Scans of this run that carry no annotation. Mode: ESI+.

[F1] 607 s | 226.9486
226.9506/5, 158.9643/43, 91.9782/5, 90.9766/100

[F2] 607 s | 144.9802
144.9816/23, 131.9613/12, 123.9649/3, 121.9662/100

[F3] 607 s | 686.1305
686.1309/100, 684.4657/23, 683.9432/23, 683.4438/35, 682.0873/14
668.7742/21, 668.1300/29, 667.7917/66, 667.4526/45, 643.0267/13
379.9155/14, 354.2158/18, 226.9520/52, 117.0912/28

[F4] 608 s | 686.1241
686.1328/100, 683.6338/7, 683.5744/5, 683.4562/7, 668.4578/8
667.7880/22, 667.4519/28, 666.7771/11, 389.2529/7, 243.9452/8
226.9497/14, 218.2394/7, 215.1531/6, 185.1188/5

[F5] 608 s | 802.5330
802.5424/100, 800.5584/11, 784.2103/23, 783.8679/13, 781.5116/9
498.9016/22, 460.9223/7, 432.9225/9, 430.9090/14, 362.9279/42
294.9328/14, 228.9594/9, 226.9500/79, 158.9635/16

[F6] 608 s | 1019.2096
1019.2111/79, 1017.6906/100, 990.6770/12, 990.1884/9, 989.6996/14
989.1555/14, 988.6750/14, 362.9314/13, 337.1046/7, 320.8652/9
243.9456/12, 226.9507/45, 218.9194/7, 158.9637/10

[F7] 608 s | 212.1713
156.1071/4, 131.0896/10, 130.0861/100, 130.0539/3

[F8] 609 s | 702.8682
701.1467/5, 699.9908/8, 699.4638/19, 678.0410/5, 653.9471/5
566.8867/14, 430.9106/57, 365.1408/6, 362.9285/20, 294.9402/6
227.9637/6, 226.9511/100, 158.9646/22, 80.9479/7

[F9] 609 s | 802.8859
802.8771/100, 800.5394/19, 798.8761/7, 784.5534/6, 783.5267/12
566.8937/11, 498.9023/6, 430.9130/19, 362.9312/18, 287.1948/6
228.9567/8, 227.9575/8, 226.9535/74, 158.9649/13

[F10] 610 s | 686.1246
686.1220/100, 684.4365/6, 683.4471/6, 668.4783/4, 667.7899/5
667.4525/4, 447.3028/3, 401.2934/4, 226.9526/9, 216.9241/5
135.1059/3, 87.0430/3

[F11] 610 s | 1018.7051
1018.6989/100, 1016.7393/5, 1016.3678/3, 1015.7065/6, 995.6851/6
994.6805/6, 990.1902/7, 989.1513/3, 988.6594/8, 879.5889/4
362.9264/7, 294.9360/6, 226.9521/21, 216.9170/4

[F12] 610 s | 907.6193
907.6210/58, 905.1371/9, 904.6238/10, 903.6132/9, 885.1172/12
770.8578/9, 702.8624/16, 634.8730/13, 498.9025/14, 430.9137/14
362.9247/26, 226.9513/100, 216.9257/11, 158.9641/21

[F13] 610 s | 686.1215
686.1206/100, 684.4539/7, 671.1137/5, 667.7996/9, 662.4576/5
653.9766/5, 603.4044/5, 447.9069/8, 331.2152/5, 325.2226/6
226.9502/9, 203.1250/6, 200.1162/9, 175.1339/6

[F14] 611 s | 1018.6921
1018.6987/100, 1015.7211/6, 995.6743/4, 995.1921/6, 994.6717/4
989.1744/3, 988.6487/6, 430.9162/3, 362.9200/6, 268.9575/3
226.9516/19, 200.9494/3, 158.9665/3, 87.0460/3

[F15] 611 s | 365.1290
363.2462/17, 363.2150/4, 363.1628/6, 341.3419/3, 243.0971/4
228.9540/6, 227.9590/4, 226.9503/81, 212.1957/5, 162.9991/15
160.9655/6, 158.9636/69, 158.9327/4, 90.9765/100

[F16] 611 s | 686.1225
686.1214/100, 684.4609/9, 683.9554/4, 683.4344/5, 679.8046/3
667.7917/4, 667.4735/3, 496.3265/3, 447.8951/2, 379.9095/3
371.2385/3, 352.9085/3, 226.9535/9, 87.0429/3

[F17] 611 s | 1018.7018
1018.6965/100, 1016.7254/6, 1016.2335/7, 1015.6977/8, 995.6940/4
995.1649/6, 994.6773/11, 988.6832/3, 430.9030/3, 362.9238/4
226.9497/20, 200.1235/3, 90.9787/3, 87.0436/8

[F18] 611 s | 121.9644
122.0960/64, 122.0709/10, 121.9660/100

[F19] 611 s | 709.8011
707.4966/11, 706.4714/23, 695.2350/11, 694.9678/9, 688.1451/21
687.8080/40, 687.4754/40, 687.1330/81, 686.7985/100, 686.4565/36
686.1199/27, 365.1355/31, 226.9528/19, 200.9527/10

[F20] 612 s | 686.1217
686.1225/100, 684.6097/4, 684.4587/7, 683.5692/3, 667.7967/3
667.4266/3, 525.3565/2, 305.8714/3, 267.1762/3, 229.1420/3
226.9541/3, 215.1431/3, 197.1230/4, 117.0909/3

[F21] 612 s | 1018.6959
1018.6974/100, 1016.7366/3, 1016.2029/6, 1015.7036/10, 1015.2087/3
995.7018/4, 995.6580/5, 995.2018/5, 994.6780/8, 989.1608/3
420.8886/3, 362.9251/6, 226.9514/15, 87.0452/4

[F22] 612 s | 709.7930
707.4671/17, 706.6585/10, 706.4818/18, 706.1327/12, 688.1418/20
687.8191/13, 687.4719/64, 687.1396/83, 686.8074/100, 686.4550/58
686.1234/50, 366.1404/10, 365.1411/36, 226.9477/23

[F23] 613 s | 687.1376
687.1370/100, 685.4352/17, 685.3724/2, 685.2786/1, 685.1418/2
684.4593/2, 505.3367/1, 389.2491/1, 325.2259/1, 305.8693/1
229.1454/1, 226.9543/2, 200.1231/1, 81.0311/1

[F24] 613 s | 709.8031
707.4920/9, 706.4911/11, 706.1384/9, 688.1438/11, 687.8088/41
687.4706/40, 687.1374/91, 687.0820/9, 686.8077/100, 686.6270/12
686.4570/14, 686.1252/27, 365.1325/25, 336.9290/10

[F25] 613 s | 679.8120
677.7881/25, 677.4104/90, 677.1213/28, 676.7762/13, 631.4029/14
481.8293/12, 366.1424/21, 365.1379/100, 337.0990/34, 226.9546/29
216.9225/13, 158.9685/18, 135.0035/14, 117.0905/21

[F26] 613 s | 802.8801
802.8861/100, 801.0573/8, 800.5418/6, 799.5009/7, 783.5135/5
783.1907/6, 687.8093/7, 566.8911/5, 498.8975/17, 430.9207/22
362.9297/19, 294.9338/12, 226.9511/83, 158.9667/26

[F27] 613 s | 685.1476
685.1388/95, 563.3801/64, 503.3205/81, 389.2584/78, 363.9238/100
287.1882/72, 258.1712/85, 226.9567/91, 216.9218/65, 200.1198/68
197.1169/73, 145.0885/65, 117.0921/93, 90.9774/70

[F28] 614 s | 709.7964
707.4792/18, 706.4815/11, 706.1486/14, 705.7978/9, 688.1382/9
687.8083/34, 687.4728/60, 687.1358/100, 686.8019/88, 686.4471/32
686.1234/36, 404.9164/11, 365.1376/25, 226.9493/22

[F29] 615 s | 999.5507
686.4403/7, 685.4357/16, 338.1065/17, 337.1040/100, 226.9514/5

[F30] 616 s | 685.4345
685.4342/100

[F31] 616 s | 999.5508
686.4393/8, 685.4330/21, 339.1093/3, 338.1060/23, 337.1034/100
226.9504/3

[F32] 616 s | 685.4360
685.4359/100, 685.2673/1

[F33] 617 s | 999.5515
686.4387/11, 685.4365/21, 339.1159/3, 338.1076/21, 337.1043/100
226.9523/4

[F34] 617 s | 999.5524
686.4385/7, 685.4377/20, 338.1092/19, 337.1047/100, 226.9530/5

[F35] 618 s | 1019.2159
1019.2131/100, 1017.6824/57, 1017.2348/4, 1016.2224/6, 1015.7012/5
995.6895/3, 995.1809/5, 994.6689/5, 795.5508/4, 430.9018/3
362.9252/3, 355.2842/4, 226.9512/17, 87.0447/5

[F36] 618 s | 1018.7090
1018.7039/100, 1016.7263/4, 1016.6584/2, 1016.2217/2, 1015.7079/3
1015.2031/3, 995.1858/2, 994.6677/2, 989.1716/3, 988.6601/2
362.9265/2, 226.9508/7, 200.9503/2, 158.9667/2

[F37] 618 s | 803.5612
803.5559/100, 801.0356/11, 787.5366/7, 783.5337/7, 778.1840/8
566.8513/8, 498.8993/15, 430.9147/14, 362.9172/10, 226.9503/91
158.9635/20, 140.1416/12, 136.1075/16, 90.9756/7

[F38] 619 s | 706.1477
706.1395/22, 704.4677/19, 688.1459/12, 687.8058/24, 687.4736/33
687.1322/69, 686.8022/93, 686.4454/12, 498.8929/14, 430.9125/51
365.1360/15, 362.9233/32, 226.9510/100, 158.9647/28

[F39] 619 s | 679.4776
677.4697/22, 677.4088/71, 677.1237/16, 676.4559/16, 663.4641/36
439.2086/21, 409.2686/18, 366.1378/19, 365.1353/100, 337.1045/36
247.8277/16, 226.9497/41, 158.9660/18, 99.0777/16

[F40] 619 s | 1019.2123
1019.2115/100, 1017.6879/45, 1017.5829/4, 1017.2320/3, 1016.7315/3
1016.2075/4, 1015.7171/2, 1015.2034/2, 995.1530/2, 430.9439/2
420.8838/2, 362.9235/3, 226.9524/7, 158.9632/3

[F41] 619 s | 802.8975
802.8875/100, 779.8599/8, 770.1785/6, 759.1769/5, 686.8076/5
621.4181/6, 498.9057/6, 430.9155/23, 362.9274/19, 226.9522/69
158.9650/15, 138.0909/6, 137.1137/7, 136.1154/9

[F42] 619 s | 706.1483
706.1509/30, 704.4933/6, 687.8035/9, 687.4732/25, 687.1469/45
686.7983/44, 686.1240/8, 431.9207/8, 430.9149/40, 365.1353/11
362.9253/29, 226.9523/100, 158.9641/21, 90.9782/8

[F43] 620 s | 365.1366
365.1368/100, 363.2479/1, 227.9553/2, 226.9517/18, 163.0369/1
162.9997/1, 160.9725/2, 158.9635/22, 158.9290/1, 129.9861/1
90.9767/13

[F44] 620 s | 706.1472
706.1447/51, 704.4688/13, 688.1350/8, 687.8246/12, 687.4747/29
687.1396/40, 686.8040/30, 686.4562/8, 498.8975/12, 430.9148/47
365.1400/18, 362.9275/9, 226.9535/100, 158.9634/22

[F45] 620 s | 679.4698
677.4192/84, 677.1104/20, 663.4596/26, 607.3932/14, 551.3298/21
495.2710/12, 438.2899/17, 380.2574/15, 366.1392/58, 365.1383/100
338.1157/14, 337.1071/74, 226.9477/16, 117.0927/20

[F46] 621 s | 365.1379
365.1357/100, 363.2490/2, 243.0947/1, 227.9567/1, 226.9508/23
162.9952/1, 161.0199/1, 158.9646/16, 90.9769/16

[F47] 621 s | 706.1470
706.1488/67, 687.8054/15, 687.4704/38, 687.1366/55, 686.8007/42
498.9004/16, 430.9125/61, 365.1370/32, 363.9304/8, 362.9233/21
294.9396/12, 226.9504/100, 158.9615/32, 90.9754/17

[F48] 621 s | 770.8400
767.5059/4, 708.5178/4, 634.8839/5, 566.8878/11, 498.8986/11
430.9099/14, 362.9276/17, 294.9384/7, 228.9550/6, 227.9569/4
226.9515/100, 218.9133/4, 158.9633/23, 90.9757/11

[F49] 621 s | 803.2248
803.2183/100, 801.5622/6, 801.4188/4, 796.6094/4, 498.9051/13
430.9117/15, 362.9292/13, 256.9602/4, 233.1738/4, 226.9503/44
158.9620/20, 137.1135/4, 136.1106/4, 90.9768/5

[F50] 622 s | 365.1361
365.1353/100, 363.2461/3, 363.2072/1, 363.1753/1, 230.9756/1
228.9455/1, 227.9574/1, 226.9511/22, 162.9952/1, 161.0173/1
158.9629/10, 105.0383/1, 91.9790/1, 90.9768/16

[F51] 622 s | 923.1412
923.1489/67, 919.9651/36, 919.7576/19, 919.6536/23, 919.2949/56
918.9630/27, 918.8853/24, 918.6517/22, 900.3071/18, 899.9525/29
789.9948/24, 430.9109/26, 226.9534/100, 158.9604/22

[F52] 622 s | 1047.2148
1047.2106/100, 1044.3983/12, 1023.6893/11, 1018.6852/16, 1017.7070/12
814.5311/10, 770.8621/12, 566.9047/11, 430.9069/32, 362.9224/52
252.8715/13, 226.9516/58, 200.9499/11, 158.9612/24

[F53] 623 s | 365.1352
365.1341/100, 363.2444/1, 363.2008/1, 296.9915/1, 243.0957/1
227.9573/1, 226.9523/19, 162.9955/2, 161.0189/1, 159.9704/1
158.9636/16, 90.9762/12

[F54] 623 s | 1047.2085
1047.2053/100, 1045.2419/6, 1044.7332/7, 1023.6922/6, 1019.2001/10
1018.6755/8, 566.8826/11, 430.9051/8, 383.2755/8, 362.9270/13
320.8718/6, 226.9508/48, 200.9529/8, 158.9603/15

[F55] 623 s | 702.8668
699.9703/9, 699.4551/16, 698.9702/6, 566.8922/11, 498.9031/8
430.9112/30, 403.2675/6, 365.1344/14, 362.9215/15, 337.0963/5
226.9497/100, 162.9964/5, 158.9638/27, 90.9755/7

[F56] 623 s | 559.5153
559.5230/100, 556.4802/3, 515.3253/9, 352.8979/5, 326.8705/3
276.0657/4, 249.1249/4, 247.0537/3, 226.9567/7, 216.9095/3
149.0113/3, 143.1680/6, 135.0041/4, 90.9754/9

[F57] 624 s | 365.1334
365.1353/100, 363.2295/1, 363.1712/2, 340.0801/1, 227.9549/1
226.9531/20, 226.9197/1, 199.0472/1, 158.9648/15, 90.9762/16

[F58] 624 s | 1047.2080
1047.2062/100, 1045.2277/5, 1044.7036/7, 1044.1522/5, 1023.6764/4
1019.2374/4, 1018.1548/4, 770.8513/3, 430.9071/8, 362.9281/9
265.9615/3, 226.9503/21, 158.9609/6, 81.0309/5

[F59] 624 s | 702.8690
700.4775/7, 699.4698/12, 698.9476/11, 566.8856/9, 498.9067/9
431.9105/6, 430.9107/52, 365.1305/9, 362.9245/10, 227.9513/5
226.9514/100, 158.9635/19, 90.9749/7, 87.0448/6

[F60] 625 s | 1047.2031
1047.2057/100, 1044.2579/5, 1024.6866/6, 1024.1935/4, 1019.2170/4
1018.6838/3, 702.8638/4, 634.8737/3, 430.9092/6, 430.8604/3
362.9305/9, 226.9503/14, 216.9284/4, 158.9684/3

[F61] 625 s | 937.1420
937.1438/75, 933.7410/12, 919.2991/13, 914.2459/12, 913.6619/11
901.6257/14, 634.8768/12, 566.8848/14, 498.8953/17, 430.9161/24
362.9302/26, 226.9512/100, 173.0007/12, 158.9667/12

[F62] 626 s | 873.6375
870.6027/4, 850.0743/4, 634.8683/8, 566.9029/11, 561.5180/7
560.5180/39, 559.5158/100, 559.4633/11, 430.9178/16, 362.9299/9
337.1009/5, 294.9377/7, 226.9514/40, 158.9629/7

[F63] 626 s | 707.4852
707.4861/12, 705.9756/4, 705.8025/100, 705.4669/85, 704.9672/6
704.1609/3, 687.8061/3, 687.4852/4, 687.1354/4, 686.7963/5
365.1437/6, 362.9239/3, 226.9499/4

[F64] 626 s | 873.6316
566.8920/5, 561.5267/4, 560.5167/30, 559.5156/100, 430.9101/5
362.9271/6, 337.0991/4, 226.9511/39, 158.9654/6

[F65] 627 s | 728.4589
725.8219/10, 725.4816/7, 725.1503/8, 724.8170/6, 707.1474/6
706.8157/25, 706.4802/23, 706.1407/27, 705.8030/17, 705.4625/18
687.4382/12, 686.4351/47, 685.4351/100, 226.9508/9

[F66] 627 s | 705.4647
705.4671/100, 703.8188/7, 690.7960/3, 687.1450/4, 686.8065/3
566.8863/5, 498.8977/6, 431.9184/4, 430.9118/32, 365.1340/14
362.9249/15, 226.9515/45, 158.9653/11, 87.0440/4

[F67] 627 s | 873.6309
566.8876/3, 561.5244/8, 560.5243/35, 559.5191/100, 337.1050/6
226.9506/15, 158.9657/4

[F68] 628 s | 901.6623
899.9537/28, 899.6254/17, 770.8462/5, 634.8792/7, 587.5472/5
561.5202/10, 560.5198/35, 559.5172/100, 430.9075/5, 365.1365/15
362.9230/14, 226.9509/34, 158.9600/8, 90.9751/5

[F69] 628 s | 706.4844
706.4854/100, 704.8292/4, 704.4961/5, 704.1511/3, 703.8190/4
690.4688/2, 687.1444/2, 430.9126/9, 365.1342/3, 362.9263/5
226.9508/13, 158.9651/3, 90.9756/2, 87.0472/3

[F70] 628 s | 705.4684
705.4678/100, 687.1383/5, 686.8146/4, 681.9722/3, 566.8887/4
498.9033/8, 430.9148/28, 365.1399/7, 362.9262/6, 227.9478/4
226.9505/44, 162.9982/4, 158.9637/13, 90.9780/3

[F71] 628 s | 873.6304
566.8835/4, 561.5303/7, 560.5201/30, 559.5194/100, 430.9124/3
362.9274/5, 337.1006/4, 226.9506/16, 158.9653/7

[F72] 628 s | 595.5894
537.5405/15, 465.2955/11, 405.1973/9, 362.9263/36, 320.8647/17
311.0634/12, 294.9410/12, 287.0804/10, 252.8691/21, 226.9504/100
189.0364/8, 159.9658/13, 158.9641/51, 90.9741/18

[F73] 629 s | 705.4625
705.4713/100, 703.8037/3, 690.4595/3, 566.8952/8, 498.9006/9
430.9138/38, 390.2581/2, 365.1397/9, 362.9276/14, 305.8735/3
226.9518/45, 162.9972/3, 158.9645/9, 90.9766/3

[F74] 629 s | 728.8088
725.8117/6, 725.4838/11, 725.1592/7, 707.1660/10, 706.8234/43
706.4883/40, 706.1459/45, 705.8009/23, 705.4711/31, 687.4570/11
686.4440/54, 685.4388/100, 226.9502/12, 158.9640/7

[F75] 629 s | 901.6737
899.9593/41, 899.6211/32, 770.8445/12, 634.8809/12, 561.5328/7
560.5191/52, 559.5173/100, 498.8970/7, 430.9117/8, 365.1366/8
362.9293/29, 242.2832/9, 226.9506/63, 158.9628/15

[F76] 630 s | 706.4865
706.4865/100, 704.9839/2, 704.8983/2, 704.4872/3, 704.1514/2
703.8137/2, 686.7971/2, 566.8898/1, 431.9129/1, 430.9145/9
365.1354/3, 362.9264/4, 226.9510/6, 158.9637/2

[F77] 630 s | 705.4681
705.4709/100, 690.1413/4, 679.4597/5, 498.9115/9, 466.8037/4
430.9164/29, 365.1378/9, 362.9257/14, 273.1892/5, 267.1901/4
226.9516/65, 158.9643/16, 90.9787/6, 87.0448/6

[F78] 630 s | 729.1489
727.4823/38, 726.1375/6, 707.4982/9, 707.1511/26, 706.8108/25
706.4838/44, 706.1540/63, 705.8027/31, 705.4711/24, 687.4451/12
686.4375/44, 685.4406/100, 226.9503/10, 158.9650/6

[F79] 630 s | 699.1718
696.4685/21, 696.1422/11, 680.7128/15, 560.5335/14, 559.5162/10
554.3812/10, 430.9147/69, 362.9303/26, 226.9518/100, 186.1235/11
158.9624/37, 117.0925/16, 87.0429/18, 81.0320/10

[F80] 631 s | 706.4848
706.4850/100, 704.9728/2, 704.8309/2, 704.4707/4, 704.1449/2
686.8019/1, 566.8768/2, 563.3807/2, 498.9009/3, 430.9105/7
365.1365/3, 362.9311/3, 226.9509/10, 158.9641/4

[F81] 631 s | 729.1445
727.4709/48, 726.1630/11, 725.8373/9, 725.4822/15, 707.1539/19
706.8172/44, 706.4810/64, 706.1497/73, 705.7999/15, 705.4695/11
687.4377/12, 686.4358/55, 685.4365/100, 226.9498/17

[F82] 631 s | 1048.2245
1048.2201/100, 1046.6987/100, 1046.5975/4, 1045.7596/7, 1044.7410/4
1039.4160/5, 1026.2040/4, 1024.7134/7, 1024.2057/10, 1023.7072/6
430.9129/4, 383.2814/4, 362.9249/6, 226.9522/9

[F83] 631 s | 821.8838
821.8851/100, 820.0861/15, 819.8337/10, 818.3119/10, 803.8950/10
803.5554/26, 803.2124/29, 802.8935/41, 797.5772/12, 785.9981/11
785.5042/10, 313.2028/10, 226.9510/70, 158.9668/15

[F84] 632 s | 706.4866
706.4855/100, 704.9776/2, 704.8218/1, 704.7919/1, 704.4745/3
566.8803/1, 498.8993/1, 430.9104/6, 365.1337/2, 362.9230/2
306.2083/1, 226.9505/11, 158.9678/2, 90.9763/1

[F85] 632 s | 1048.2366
1048.2289/100, 1046.7078/56, 1045.2258/4, 1044.7295/4, 1044.2717/3
1044.2302/4, 1024.1946/4, 1023.6974/9, 527.0125/4, 430.9144/8
401.9419/3, 226.9495/19, 181.1221/3, 158.9626/9

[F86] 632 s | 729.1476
727.4742/39, 725.4821/13, 725.1443/12, 707.5040/11, 707.1601/24
706.8221/34, 706.4816/75, 706.1489/65, 705.8076/17, 705.4803/12
687.4489/16, 686.4416/65, 685.4337/100, 226.9548/10

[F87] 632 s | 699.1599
697.1418/15, 696.1248/22, 695.4888/14, 680.9695/14, 559.5295/15
430.9109/49, 409.2520/10, 311.2932/12, 302.2087/10, 294.9445/10
267.1797/10, 248.1613/9, 226.9525/100, 158.9636/29

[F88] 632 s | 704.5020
690.4792/7, 681.4852/6, 566.8899/9, 505.3421/6, 498.8946/15
430.9144/53, 409.2648/7, 365.1390/17, 362.9245/30, 226.9507/100
186.1215/9, 158.9652/35, 117.0898/6, 90.9736/10

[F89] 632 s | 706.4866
706.4850/100, 704.9792/1, 704.8416/1, 704.4716/2, 566.8892/1
554.3784/1, 498.8957/1, 430.9113/6, 365.1376/3, 362.9254/3
294.9395/1, 267.1761/1, 226.9508/7, 158.9635/2

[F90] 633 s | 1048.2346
1048.2291/100, 1046.7041/44, 1046.4530/2, 1046.2847/3, 1044.7285/3
1043.7717/3, 1024.2065/5, 1018.1755/2, 916.2767/2, 566.8873/2
430.9060/3, 362.9282/2, 268.9675/3, 226.9510/12

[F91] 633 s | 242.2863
240.2534/19, 240.1894/23, 175.0366/54, 173.0156/27, 172.9783/39
119.8851/40, 111.0827/27, 107.9662/31, 101.9880/20, 97.0525/30
85.1015/100

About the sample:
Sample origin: Homo sapiens
MS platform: maXis
Sample: material: feces
Title: Danone fermentation study
MassIVE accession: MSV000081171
